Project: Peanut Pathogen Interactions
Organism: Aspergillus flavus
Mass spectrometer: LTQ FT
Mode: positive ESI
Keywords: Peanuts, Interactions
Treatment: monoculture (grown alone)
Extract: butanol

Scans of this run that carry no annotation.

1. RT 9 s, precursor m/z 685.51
[342.1925,5]
[356.2477,5]
[419.1531,5]
[429.0616,8]
[429.9803,15]
[455.0614,8]
[470.5056,5]
[497.3524,5]
[509.2752,5]
[511.3487,9]
[539.7699,7]
[549.4711,5]
[587.7128,6]
[599.4306,11]
[605.6835,5]
[610.4200,6]
[623.3142,6]
[633.1362,5]
[639.3540,16]
[641.3969,8]
[649.1325,11]
[652.7551,7]
[653.6196,10]
[654.3198,6]
[658.2831,6]
[666.7368,97]
[667.5139,100]
[668.5184,11]

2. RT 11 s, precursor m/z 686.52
[341.1743,18]
[387.2464,6]
[402.3205,8]
[430.8655,8]
[462.3962,7]
[513.1728,10]
[540.3392,9]
[546.5697,6]
[572.7618,9]
[583.2570,7]
[611.3945,7]
[612.4601,10]
[627.6439,7]
[628.8032,8]
[629.8875,9]
[639.5916,14]
[641.3486,9]
[642.3165,16]
[650.4279,24]
[653.4370,12]
[654.5035,25]
[667.6433,67]
[668.4185,100]
[669.3203,16]
[670.5248,9]
[674.1998,8]
[676.7214,7]
[677.3870,8]

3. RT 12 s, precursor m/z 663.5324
[495.2446,3]
[551.2188,32]
[552.2396,5]
[607.2564,100]
[608.2705,12]

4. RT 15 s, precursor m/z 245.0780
[86.0298,27]
[108.9989,1]
[120.1186,2]
[128.1471,2]
[137.1697,3]
[146.9890,2]
[152.9841,1]
[156.9536,3]
[163.0561,2]
[167.0032,2]
[171.0967,10]
[172.8962,2]
[183.1984,2]
[185.1389,2]
[187.0843,3]
[188.9890,4]
[198.1641,2]
[198.9778,17]
[201.0654,6]
[209.0294,3]
[213.2507,1]
[215.2658,2]
[217.0386,28]
[222.8358,2]
[226.1183,100]
[227.1680,36]
[227.9936,14]
[233.1642,4]

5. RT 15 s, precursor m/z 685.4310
[254.2014,5]
[342.0520,6]
[356.1569,6]
[428.8645,16]
[430.1104,22]
[506.3867,7]
[551.6594,5]
[565.1506,5]
[598.3544,15]
[600.6940,6]
[612.2571,6]
[623.0183,8]
[625.2819,9]
[628.8235,5]
[630.5713,6]
[638.3778,6]
[639.4541,21]
[640.3204,8]
[641.3290,13]
[648.8257,5]
[652.4453,11]
[653.2604,9]
[654.4211,6]
[656.8831,8]
[666.4607,100]
[667.3336,94]
[668.3698,6]
[675.7986,6]

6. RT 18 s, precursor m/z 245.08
[84.8880,6]
[85.9717,49]
[114.9998,2]
[118.9827,4]
[119.9693,2]
[121.1563,2]
[139.9829,2]
[169.0576,2]
[171.1696,5]
[171.9960,4]
[174.9852,2]
[177.0103,3]
[178.7916,2]
[181.1013,7]
[183.1519,5]
[185.0481,6]
[187.1008,2]
[189.0194,2]
[199.1301,20]
[200.0617,3]
[201.2013,2]
[209.1542,2]
[216.9524,23]
[220.8703,4]
[226.2199,100]
[227.1255,55]
[228.1584,11]
[236.0042,4]

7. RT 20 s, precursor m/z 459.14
[158.0058,4]
[199.1454,5]
[309.1500,3]
[315.1413,3]
[346.1268,2]
[380.2683,5]
[381.2841,26]
[382.2979,4]
[384.2204,2]
[398.4723,22]
[399.2979,100]
[400.2522,13]
[402.2158,3]
[403.1015,3]
[412.2568,3]
[413.1762,5]
[414.3143,4]
[415.2801,4]
[417.2600,3]
[422.2613,2]
[426.2370,4]
[427.1927,5]
[430.2706,2]
[431.0149,2]
[440.2238,21]
[441.1700,28]
[442.2037,3]
[449.3350,3]

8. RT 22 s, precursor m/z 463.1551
[199.0891,17]
[215.0994,9]
[241.1574,16]
[243.0473,7]
[245.1161,14]
[269.2077,16]
[282.1378,7]
[306.0494,10]
[329.2134,17]
[337.2227,100]
[377.2323,22]
[389.2069,6]
[390.2924,9]
[391.1954,7]
[403.2311,9]
[416.2660,6]
[417.1890,10]
[418.1879,11]
[419.2014,18]
[425.3062,17]
[426.2605,17]
[427.2572,8]
[430.2278,6]
[431.2396,21]
[444.2099,33]
[445.2170,43]
[446.1103,11]
[454.0121,6]

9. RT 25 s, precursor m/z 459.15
[158.0691,4]
[177.0759,2]
[199.0517,4]
[241.1096,4]
[309.2178,3]
[327.1174,3]
[346.2205,2]
[353.0952,2]
[371.2086,2]
[381.3247,23]
[382.2868,3]
[383.2327,2]
[385.0996,3]
[398.4532,18]
[399.2986,100]
[400.2774,10]
[402.2505,4]
[413.1761,5]
[414.2369,3]
[415.2078,3]
[417.3629,3]
[426.1855,4]
[427.1102,3]
[430.3783,2]
[440.2681,20]
[441.2191,23]
[442.2207,3]
[449.4685,2]

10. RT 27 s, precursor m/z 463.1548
[198.9660,19]
[215.1336,10]
[241.0473,20]
[245.1121,23]
[254.2441,6]
[269.1616,17]
[282.2252,7]
[306.0252,8]
[329.1596,15]
[337.2223,100]
[351.3121,6]
[377.1923,26]
[389.1666,8]
[390.2171,7]
[391.1317,6]
[402.1361,7]
[403.1913,9]
[416.2711,8]
[417.2379,12]
[418.2183,13]
[419.2224,17]
[425.4278,15]
[426.3053,13]
[430.0810,8]
[431.2896,21]
[444.2391,39]
[445.2089,57]
[446.2158,15]

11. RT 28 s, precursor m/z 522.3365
[255.2346,19]
[298.2457,19]
[381.1732,84]
[391.3068,17]
[395.2165,19]
[419.2878,27]
[421.2690,40]
[430.2531,17]
[432.2381,19]
[435.2908,25]
[437.2301,42]
[447.2111,22]
[448.3050,49]
[449.4003,20]
[461.2018,21]
[463.2927,79]
[464.2597,33]
[465.3750,33]
[466.2379,27]
[477.4635,22]
[478.2920,28]
[479.2579,67]
[489.4104,90]
[490.4848,21]
[494.2773,38]
[503.4914,77]
[504.2809,100]
[505.2361,50]

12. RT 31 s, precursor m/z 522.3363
[243.0511,11]
[255.2601,12]
[270.2411,23]
[381.1936,31]
[419.2612,16]
[420.2949,12]
[435.2787,12]
[437.3051,37]
[447.4730,13]
[448.3721,27]
[449.2037,27]
[450.2470,11]
[461.2252,12]
[462.3470,19]
[463.2554,100]
[464.2773,12]
[465.2209,15]
[476.3852,21]
[477.3042,18]
[478.2288,17]
[479.2723,54]
[489.4375,38]
[490.4301,23]
[492.8936,15]
[494.2241,16]
[503.3039,18]
[504.2702,73]
[505.3431,30]
